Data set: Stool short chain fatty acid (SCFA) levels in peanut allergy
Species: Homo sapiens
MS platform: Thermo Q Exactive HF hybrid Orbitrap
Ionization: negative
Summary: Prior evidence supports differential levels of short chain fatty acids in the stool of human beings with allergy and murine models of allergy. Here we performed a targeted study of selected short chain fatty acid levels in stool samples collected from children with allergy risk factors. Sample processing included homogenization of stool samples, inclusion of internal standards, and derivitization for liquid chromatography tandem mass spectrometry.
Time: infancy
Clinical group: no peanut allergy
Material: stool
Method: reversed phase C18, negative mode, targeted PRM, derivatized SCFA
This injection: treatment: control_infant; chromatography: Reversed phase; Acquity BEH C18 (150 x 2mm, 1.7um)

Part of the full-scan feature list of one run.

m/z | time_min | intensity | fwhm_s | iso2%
180.9292 | 7.22 | 5.3e3 | 8 | -
271.1189 | 7.22 | 4.4e3 | 7 | -
249.0743 | 7.22 | 4.1e3 | 8 | -
164.0345 | 7.22 | 3.7e3 | 5 | -
171.0192 | 7.23 | 4.4e3 | 2 | -
158.8922 | 7.23 | 4.3e3 | 38 | -
171.8311 | 7.23 | 4.1e3 | 3 | -
316.8874 | 7.23 | 4.0e3 | 6 | -
411.8937 | 7.24 | 5.9e3 | 65 | -
162.9816 | 7.24 | 3.8e3 | 13 | -
192.8898 | 7.24 | 3.7e3 | 5 | -
295.0799 | 7.24 | 6.7e3 | 27 | -
181.0157 | 7.24 | 5.5e3 | 10 | -
191.9303 | 7.24 | 4.8e3 | 10 | -
249.0302 | 7.24 | 3.9e3 | 15 | -
241.9135 | 7.24 | 4.4e3 | 2 | -
205.0114 | 7.24 | 3.9e3 | 13 | -
235.9905 | 7.25 | 9.2e3 | 6 | -
199.9392 | 7.25 | 4.7e3 | 20 | -
193.0501 | 7.25 | 4.3e3 | 18 | -
242.8745 | 7.25 | 4.2e3 | 3 | -
244.8880 | 7.25 | 3.8e3 | 6 | -
293.8849 | 7.25 | 1.3e4 | 65 | -
393.8497 | 7.25 | 3.9e3 | 11 | -
222.9059 | 7.26 | 4.2e3 | 24 | -
340.8863 | 7.26 | 4.0e3 | 11 | -
424.0613 | 7.26 | 1.2e4 | 2 | -
304.9176 | 7.26 | 7.6e3 | 18 | -
166.9260 | 7.26 | 6.9e3 | 14 | -
273.9234 | 7.26 | 6.1e3 | 21 | -
236.0675 | 7.26 | 5.2e3 | 2 | -
257.8192 | 7.26 | 4.3e3 | 5 | -
310.0683 | 7.27 | 8.4e3 | 2 | -
181.9168 | 7.27 | 4.1e3 | 22 | -
174.9964 | 7.28 | 6.8e3 | 10 | -
151.0391 | 7.29 | 1.1e4 | 5 | -
319.8878 | 7.29 | 4.6e3 | 20 | -
288.9366 | 7.29 | 6.3e3 | 65 | -
174.9152 | 7.30 | 5.2e3 | 2 | -
433.8368 | 7.30 | 4.6e3 | 21 | -
207.0506 | 7.30 | 4.0e3 | 1 | -
386.8625 | 7.30 | 3.9e3 | 9 | -
235.8627 | 7.31 | 9.2e3 | 4 | -
296.0580 | 7.31 | 4.4e3 | 2 | -
214.1444 | 7.31 | 1.0e4 | 4 | -
343.1222 | 7.31 | 8.9e3 | 28 | -
182.0643 | 7.31 | 8.6e3 | 3 | -
342.9476 | 7.31 | 4.1e3 | 11 | -
213.9106 | 7.31 | 3.7e3 | 2 | -
263.8896 | 7.31 | 3.6e3 | 11 | -
299.0959 | 7.32 | 9.5e3 | 25 | -
180.8120 | 7.32 | 6.4e3 | 5 | -
209.9185 | 7.32 | 5.4e3 | 65 | -
257.1031 | 7.32 | 5.0e3 | 39 | -
374.0059 | 7.32 | 4.8e3 | 3 | -
215.0921 | 7.32 | 4.6e3 | 3 | -
322.8931 | 7.32 | 4.6e3 | 14 | -
291.8747 | 7.32 | 4.5e3 | 12 | -
330.1463 | 7.32 | 4.0e3 | 5 | -
303.0430 | 7.32 | 3.7e3 | 3 | -
330.0774 | 7.32 | 1.6e4 | 5 | -
364.0555 | 7.32 | 1.1e4 | 4 | -
312.0839 | 7.32 | 1.1e4 | 4 | -
236.7587 | 7.32 | 5.1e3 | 5 | -
356.1103 | 7.32 | 3.9e3 | 2 | -
186.8874 | 7.32 | 3.7e3 | 11 | -
230.7661 | 7.33 | 1.7e4 | 6 | -
411.0009 | 7.33 | 1.3e4 | 3 | -
176.8166 | 7.33 | 1.2e4 | 11 | -
235.0492 | 7.33 | 1.1e4 | 4 | -
368.0035 | 7.33 | 8.3e3 | 4 | -
293.0392 | 7.33 | 8.1e3 | 3 | -
364.0459 | 7.33 | 7.2e3 | 4 | -
372.9979 | 7.33 | 6.1e3 | 4 | -
381.0684 | 7.33 | 6.0e3 | 4 | -
400.9721 | 7.33 | 5.0e3 | 3 | -
224.8033 | 7.33 | 3.7e3 | 4 | -
179.0455 | 7.33 | 1.5e4 | 3 | -
366.9642 | 7.33 | 1.4e4 | 5 | -
402.0541 | 7.33 | 7.4e3 | 6 | -
242.8745 | 7.33 | 3.7e3 | 2 | -
169.0498 | 7.33 | 3.6e3 | 15 | -
478.9883 | 7.34 | 1.9e4 | 4 | -
161.8932 | 7.34 | 5.3e3 | 17 | -
287.9127 | 7.34 | 4.0e3 | 18 | -
369.9990 | 7.34 | 3.9e3 | 4 | -
384.0143 | 7.34 | 8.3e3 | 4 | -
180.9228 | 7.34 | 7.3e3 | 6 | -
382.0764 | 7.34 | 7.3e3 | 4 | -
234.9340 | 7.34 | 6.9e3 | 27 | -
229.9370 | 7.34 | 6.4e3 | 16 | -
191.9301 | 7.34 | 3.9e3 | 4 | -
207.0507 | 7.34 | 3.6e3 | 2 | -
232.7637 | 7.35 | 1.8e4 | 7 | -
244.9477 | 7.35 | 5.1e3 | 59 | -
207.8774 | 7.35 | 4.6e3 | 31 | -
159.8685 | 7.35 | 4.1e3 | 10 | -
356.8880 | 7.35 | 4.0e3 | 22 | -
329.1430 | 7.35 | 1.9e4 | 10 | -
214.8789 | 7.35 | 8.6e3 | 6 | -
352.8724 | 7.35 | 6.5e3 | 65 | -
296.0208 | 7.35 | 5.5e3 | 2 | -
327.8593 | 7.35 | 3.8e3 | 6 | -
234.7613 | 7.36 | 1.4e4 | 7 | -
235.8614 | 7.36 | 9.4e3 | 7 | -
314.8508 | 7.36 | 5.1e3 | 43 | -
182.8960 | 7.36 | 4.4e3 | 9 | -
154.9319 | 7.36 | 4.4e3 | 20 | -
278.9215 | 7.36 | 4.0e3 | 5 | -
240.9027 | 7.36 | 3.8e3 | 2 | -
207.8363 | 7.36 | 1.2e4 | 62 | -
157.8715 | 7.36 | 8.0e3 | 9 | -
174.9140 | 7.36 | 7.6e3 | 9 | -
223.9018 | 7.36 | 6.7e3 | 7 | -
187.9338 | 7.36 | 5.2e3 | 41 | -
462.8793 | 7.36 | 4.9e3 | 28 | -
163.0392 | 7.36 | 3.9e3 | 26 | -
420.2144 | 7.37 | 9.3e3 | 3 | -
261.0477 | 7.37 | 5.9e3 | 2 | -
243.1236 | 7.37 | 5.8e3 | 33 | -
377.8440 | 7.37 | 4.7e3 | 9 | -
180.8126 | 7.37 | 3.9e3 | 4 | -
252.9966 | 7.38 | 1.2e4 | 66 | -
443.0935 | 7.38 | 5.5e3 | 2 | -
322.0682 | 7.38 | 4.2e3 | 4 | -
453.8556 | 7.38 | 3.8e3 | 3 | -
304.9176 | 7.38 | 6.9e3 | 11 | -
224.9128 | 7.38 | 3.6e3 | 2 | -
342.9477 | 7.39 | 4.1e3 | 18 | -
311.8520 | 7.39 | 4.0e3 | 5 | -
316.8874 | 7.39 | 3.9e3 | 8 | -
389.8916 | 7.39 | 3.9e3 | 7 | -
267.9088 | 7.39 | 1.1e4 | 66 | -
226.9005 | 7.39 | 3.8e3 | 9 | -
205.8392 | 7.40 | 1.2e4 | 38 | -
273.9234 | 7.40 | 5.9e3 | 42 | -
296.1444 | 7.41 | 6.7e3 | 4 | -
375.8441 | 7.42 | 4.3e3 | 34 | -
334.8807 | 7.42 | 3.8e3 | 6 | -
157.8713 | 7.42 | 6.4e3 | 4 | -
341.9057 | 7.42 | 4.6e3 | 26 | -
199.0970 | 7.42 | 7.2e3 | 64 | -
180.9292 | 7.42 | 5.2e3 | 9 | -
229.1443 | 7.42 | 5.1e3 | 56 | -
169.0498 | 7.42 | 3.9e3 | 6 | -
294.9854 | 7.43 | 4.0e3 | 3 | -
301.9344 | 7.43 | 3.8e3 | 38 | -
231.8710 | 7.43 | 3.6e3 | 10 | -
378.0558 | 7.44 | 3.7e3 | 2 | -
340.0221 | 7.44 | 9.4e3 | 3 | -
174.9256 | 7.44 | 4.1e3 | 4 | -
157.0861 | 7.45 | 3.7e3 | 3 | -
453.2861 | 7.46 | 6.7e3 | 3 | -
310.1046 | 7.46 | 1.0e4 | 4 | -
377.8671 | 7.46 | 3.7e3 | 7 | -
387.1148 | 7.47 | 3.8e3 | 15 | -
365.8891 | 7.47 | 5.4e3 | 7 | -
219.9497 | 7.47 | 3.9e3 | 13 | -
196.9463 | 7.48 | 1.2e4 | 2 | -
166.0137 | 7.48 | 7.9e3 | 5 | -
264.9093 | 7.48 | 4.3e3 | 40 | -
178.0251 | 7.48 | 2.3e4 | 3 | -
321.1919 | 7.48 | 2.2e4 | 17 | -
307.8750 | 7.48 | 3.6e3 | 6 | -
376.1628 | 7.48 | 4.7e3 | 1 | -
324.0450 | 7.48 | 4.4e3 | 3 | -
225.0615 | 7.48 | 4.0e3 | 6 | -
390.9016 | 7.48 | 3.9e3 | 8 | -
263.8894 | 7.48 | 3.8e3 | 5 | -
208.9605 | 7.48 | 3.6e3 | 8 | -
191.9301 | 7.49 | 4.4e3 | 7 | -
342.8249 | 7.49 | 4.0e3 | 16 | -
395.9614 | 7.49 | 3.9e3 | 10 | -
259.9337 | 7.50 | 1.4e4 | 68 | -
235.8608 | 7.50 | 9.4e3 | 3 | -
328.0610 | 7.50 | 4.7e3 | 2 | -
355.8935 | 7.50 | 3.9e3 | 30 | -
388.8788 | 7.50 | 3.7e3 | 4 | -
215.8681 | 7.51 | 1.4e4 | 65 | -
379.9220 | 7.51 | 3.7e3 | 6 | -
235.9899 | 7.51 | 9.9e3 | 10 | -
174.9963 | 7.51 | 7.3e3 | 10 | -
181.0155 | 7.51 | 5.5e3 | 10 | -
249.0301 | 7.51 | 4.2e3 | 18 | -
286.9699 | 7.51 | 4.0e3 | 9 | -
187.0137 | 7.51 | 3.9e3 | 6 | -
242.8746 | 7.52 | 4.3e3 | 11 | -
385.8680 | 7.52 | 4.3e3 | 4 | -
217.8652 | 7.53 | 1.1e4 | 64 | -
433.8368 | 7.53 | 4.3e3 | 41 | -
196.9463 | 7.54 | 1.2e4 | 3 | -
179.0342 | 7.54 | 7.3e3 | 31 | -
389.1799 | 7.54 | 3.6e3 | 14 | -
301.0579 | 7.54 | 3.6e3 | 2 | -
157.8715 | 7.54 | 8.2e3 | 8 | -
322.1953 | 7.54 | 4.5e3 | 15 | -
180.8124 | 7.54 | 3.8e3 | 14 | -
205.0114 | 7.54 | 3.6e3 | 12 | -
286.0834 | 7.55 | 1.4e4 | 3 | -
226.9971 | 7.55 | 1.2e4 | 68 | -
259.1188 | 7.55 | 5.5e3 | 24 | -
196.9463 | 7.55 | 1.3e4 | 3 | -
339.9084 | 7.55 | 8.5e3 | 39 | -
274.9604 | 7.55 | 4.2e3 | 28 | -
475.8374 | 7.55 | 3.6e3 | 6 | -
344.0170 | 7.56 | 3.7e3 | 2 | -
445.1228 | 7.56 | 5.8e3 | 3 | -
324.8822 | 7.56 | 4.6e3 | 43 | -
196.0246 | 7.57 | 8.6e3 | 4 | -
324.9427 | 7.57 | 4.6e3 | 28 | -
240.9027 | 7.57 | 3.6e3 | 11 | -
287.9127 | 7.57 | 3.6e3 | 12 | -
377.8439 | 7.58 | 5.0e3 | 9 | -
390.9016 | 7.58 | 4.6e3 | 9 | -
244.8880 | 7.58 | 4.2e3 | 9 | -
291.8747 | 7.58 | 3.7e3 | 3 | -
157.8714 | 7.59 | 7.0e3 | 3 | -
273.1346 | 7.59 | 4.2e3 | 25 | -
386.8625 | 7.59 | 4.1e3 | 14 | -
439.1010 | 7.59 | 4.1e3 | 2 | -
213.1128 | 7.59 | 3.9e3 | 7 | -
208.0359 | 7.60 | 8.6e3 | 3 | -
261.8924 | 7.60 | 4.6e3 | 28 | -
359.8526 | 7.60 | 4.2e3 | 9 | -
181.0154 | 7.60 | 5.3e3 | 8 | -
248.8870 | 7.60 | 5.0e3 | 26 | -
334.8807 | 7.60 | 4.0e3 | 7 | -
235.9902 | 7.60 | 9.6e3 | 6 | -
207.9839 | 7.60 | 4.8e3 | 61 | -
218.9340 | 7.60 | 4.2e3 | 10 | -
373.9053 | 7.60 | 3.6e3 | 4 | -
191.9310 | 7.61 | 4.2e3 | 6 | -
174.9964 | 7.61 | 7.1e3 | 6 | -
185.0061 | 7.61 | 4.5e3 | 50 | -
155.9306 | 7.61 | 4.2e3 | 3 | -
198.9660 | 7.61 | 4.0e3 | 33 | -
268.9071 | 7.62 | 4.1e3 | 9 | -
444.8913 | 7.62 | 4.0e3 | 34 | -
162.9816 | 7.62 | 4.0e3 | 16 | -
242.8746 | 7.62 | 3.9e3 | 4 | -
263.8894 | 7.62 | 3.6e3 | 10 | -
248.9094 | 7.62 | 3.8e3 | 26 | -
163.8965 | 7.63 | 8.3e3 | 60 | -
424.8184 | 7.63 | 7.8e3 | 65 | -
468.8969 | 7.63 | 6.7e3 | 65 | -
356.8880 | 7.63 | 4.4e3 | 39 | -
181.9168 | 7.63 | 3.7e3 | 23 | -
499.1335 | 7.63 | 7.3e3 | 2 | -
393.8496 | 7.63 | 3.8e3 | 18 | -
154.0136 | 7.63 | 3.8e3 | 3 | -
182.8960 | 7.63 | 3.8e3 | 6 | -
255.8817 | 7.64 | 4.1e3 | 13 | -
196.9464 | 7.65 | 1.3e4 | 15 | -
334.0658 | 7.65 | 5.5e3 | 3 | -
332.9321 | 7.65 | 4.6e3 | 28 | -
322.8932 | 7.65 | 4.4e3 | 5 | -
267.8869 | 7.65 | 4.3e3 | 37 | -
285.9269 | 7.65 | 3.6e3 | 3 | -
294.9853 | 7.66 | 3.9e3 | 12 | -
208.9605 | 7.67 | 3.7e3 | 10 | -
319.8878 | 7.67 | 3.7e3 | 12 | -
303.9320 | 7.67 | 3.6e3 | 4 | -
276.9222 | 7.67 | 5.1e3 | 9 | -
329.8385 | 7.68 | 7.7e3 | 45 | -
236.0960 | 7.69 | 4.4e3 | 5 | -
393.8497 | 7.69 | 4.1e3 | 8 | -
257.1031 | 7.69 | 3.7e3 | 5 | -
219.9309 | 7.69 | 3.6e3 | 22 | -
157.8715 | 7.70 | 7.4e3 | 8 | -
343.8936 | 7.70 | 4.1e3 | 47 | -
295.8818 | 7.70 | 4.1e3 | 36 | -
365.8891 | 7.70 | 5.3e3 | 2 | -
222.9833 | 7.70 | 4.1e3 | 41 | -
460.1226 | 7.70 | 4.1e3 | 1 | -
182.9879 | 7.71 | 1.3e4 | 40 | -
226.9001 | 7.71 | 3.9e3 | 4 | -
174.8864 | 7.71 | 1.6e4 | 66 | -
213.9106 | 7.71 | 3.8e3 | 11 | -
228.9938 | 7.72 | 1.2e4 | 51 | -
257.9086 | 7.72 | 5.7e3 | 60 | -
498.2899 | 7.72 | 5.1e3 | 2 | -
367.0719 | 7.72 | 4.4e3 | 2 | -
248.8907 | 7.72 | 4.0e3 | 6 | -
438.8740 | 7.72 | 5.2e3 | 63 | -
213.1128 | 7.72 | 5.1e3 | 17 | -
492.8058 | 7.72 | 4.4e3 | 26 | -
166.9425 | 7.72 | 4.0e3 | 21 | -
171.8311 | 7.73 | 4.5e3 | 31 | -
179.0706 | 7.73 | 4.4e3 | 20 | -
189.1126 | 7.73 | 4.0e3 | 17 | -
436.0612 | 7.74 | 7.8e3 | 2 | -
235.9905 | 7.75 | 9.6e3 | 5 | -
174.9966 | 7.75 | 6.7e3 | 5 | -
181.0158 | 7.75 | 5.4e3 | 5 | -
310.1046 | 7.75 | 4.1e3 | 2 | -
199.9392 | 7.75 | 3.8e3 | 25 | -
322.0682 | 7.75 | 1.1e4 | 3 | -
287.0446 | 7.75 | 1.1e4 | 3 | -
241.0387 | 7.75 | 8.1e3 | 3 | -
223.0281 | 7.75 | 6.1e3 | 2 | -
337.8890 | 7.75 | 5.5e3 | 64 | -
156.9149 | 7.75 | 3.7e3 | 1 | -
196.9434 | 7.76 | 4.1e3 | 11 | -
395.9615 | 7.76 | 3.9e3 | 14 | -
242.8747 | 7.76 | 4.6e3 | 2 | -
205.0114 | 7.76 | 4.4e3 | 14 | -
256.0495 | 7.76 | 3.6e3 | 3 | -
340.8862 | 7.77 | 4.1e3 | 41 | -
334.0659 | 7.77 | 1.5e4 | 4 | -
157.8714 | 7.77 | 6.8e3 | 4 | -
305.9178 | 7.77 | 6.2e3 | 65 | -
190.9466 | 7.77 | 5.2e3 | 42 | -
278.9215 | 7.77 | 4.4e3 | 2 | -
287.9127 | 7.77 | 4.2e3 | 7 | -
377.8671 | 7.77 | 4.0e3 | 7 | -
342.9477 | 7.78 | 3.7e3 | 11 | -
160.9819 | 7.78 | 3.9e3 | 3 | -
459.1386 | 7.78 | 1.3e4 | 2 | -
334.8807 | 7.78 | 3.8e3 | 6 | -
181.0158 | 7.78 | 3.7e3 | 2 | -
248.8909 | 7.80 | 3.9e3 | 4 | -
341.9057 | 7.80 | 3.6e3 | 9 | -
272.0679 | 7.80 | 5.0e3 | 2 | -
216.8534 | 7.80 | 3.6e3 | 12 | -
167.8359 | 7.81 | 1.2e4 | 41 | -
390.9016 | 7.81 | 4.5e3 | 7 | -
278.0783 | 7.82 | 7.8e3 | 3 | -
248.8872 | 7.82 | 5.0e3 | 8 | -
385.8738 | 7.82 | 4.0e3 | 5 | -
189.9205 | 7.82 | 8.1e3 | 43 | -
171.1019 | 7.82 | 7.7e3 | 36 | -
185.9682 | 7.82 | 4.5e3 | 4 | -
387.1147 | 7.82 | 4.4e3 | 16 | -
327.8594 | 7.82 | 3.9e3 | 30 | -
158.8922 | 7.82 | 3.6e3 | 18 | -
181.0155 | 7.82 | 5.3e3 | 7 | -
379.9220 | 7.82 | 4.1e3 | 8 | -
181.9167 | 7.82 | 3.8e3 | 8 | -
291.8746 | 7.82 | 3.7e3 | 6 | -
398.0640 | 7.83 | 7.5e3 | 3 | -
209.8333 | 7.83 | 4.5e3 | 31 | -
333.9134 | 7.83 | 4.4e3 | 3 | -
249.0304 | 7.83 | 3.7e3 | 16 | -
322.8932 | 7.83 | 3.6e3 | 12 | -
284.0712 | 7.83 | 1.7e4 | 3 | -
174.9963 | 7.84 | 6.6e3 | 8 | -
351.1312 | 7.84 | 6.1e3 | 3 | -
267.8480 | 7.84 | 5.4e3 | 63 | -
366.0919 | 7.85 | 1.0e4 | 3 | -
157.8715 | 7.85 | 6.6e3 | 8 | -
160.9346 | 7.85 | 4.8e3 | 23 | -
237.9074 | 7.85 | 4.1e3 | 20 | -
196.9463 | 7.85 | 1.2e4 | 3 | -
309.8565 | 7.85 | 8.4e3 | 64 | -
348.9897 | 7.85 | 3.8e3 | 2 | -
169.8327 | 7.86 | 1.0e4 | 41 | -
314.8740 | 7.86 | 5.8e3 | 63 | -
329.1066 | 7.86 | 4.5e3 | 7 | -
274.9603 | 7.87 | 4.2e3 | 16 | -
324.9426 | 7.88 | 3.9e3 | 22 | -
390.9015 | 7.88 | 3.8e3 | 9 | -
373.9053 | 7.88 | 3.7e3 | 13 | -
182.8960 | 7.89 | 4.3e3 | 9 | -
226.9004 | 7.89 | 4.1e3 | 9 | -
280.0939 | 7.89 | 1.3e4 | 3 | -
235.9900 | 7.89 | 9.1e3 | 8 | -
318.8750 | 7.89 | 5.7e3 | 64 | -
193.0500 | 7.90 | 4.7e3 | 8 | -
377.8671 | 7.90 | 4.4e3 | 8 | -
242.8745 | 7.90 | 4.1e3 | 13 | -
387.0560 | 7.90 | 1.6e4 | 3 | -
391.8970 | 7.90 | 4.5e3 | 18 | -
357.1377 | 7.91 | 8.8e3 | 17 | -
375.8441 | 7.91 | 3.9e3 | 11 | -
257.1395 | 7.91 | 6.6e3 | 29 | -
411.8549 | 7.91 | 6.5e3 | 64 | -
341.1429 | 7.91 | 6.3e3 | 16 | -
310.1046 | 7.91 | 4.0e3 | 3 | -
276.9221 | 7.91 | 3.7e3 | 6 | -
304.9176 | 7.92 | 6.5e3 | 19 | -
247.0836 | 7.92 | 5.1e3 | 3 | -
357.1743 | 7.92 | 6.6e3 | 10 | -
388.8786 | 7.92 | 4.8e3 | 8 | -
293.0894 | 7.92 | 4.6e3 | 2 | -
278.0783 | 7.92 | 4.0e3 | 4 | -
241.9135 | 7.92 | 3.9e3 | 1 | -
390.8745 | 7.92 | 3.8e3 | 12 | -
248.8908 | 7.92 | 3.7e3 | 8 | -
321.9116 | 7.92 | 3.7e3 | 3 | -
154.8975 | 7.93 | 3.9e3 | 14 | -
327.1273 | 7.93 | 1.2e4 | 10 | -
159.1017 | 7.93 | 6.6e3 | 12 | -
280.8984 | 7.94 | 8.2e3 | 26 | -
240.9027 | 7.94 | 4.0e3 | 26 | -
182.8993 | 7.94 | 1.1e4 | 66 | -
202.1161 | 7.94 | 7.4e3 | 10 | -
322.8931 | 7.94 | 4.1e3 | 4 | -
223.0948 | 7.95 | 8.9e3 | 11 | -
398.1470 | 7.95 | 5.8e3 | 2 | -
389.8915 | 7.95 | 3.9e3 | 15 | -
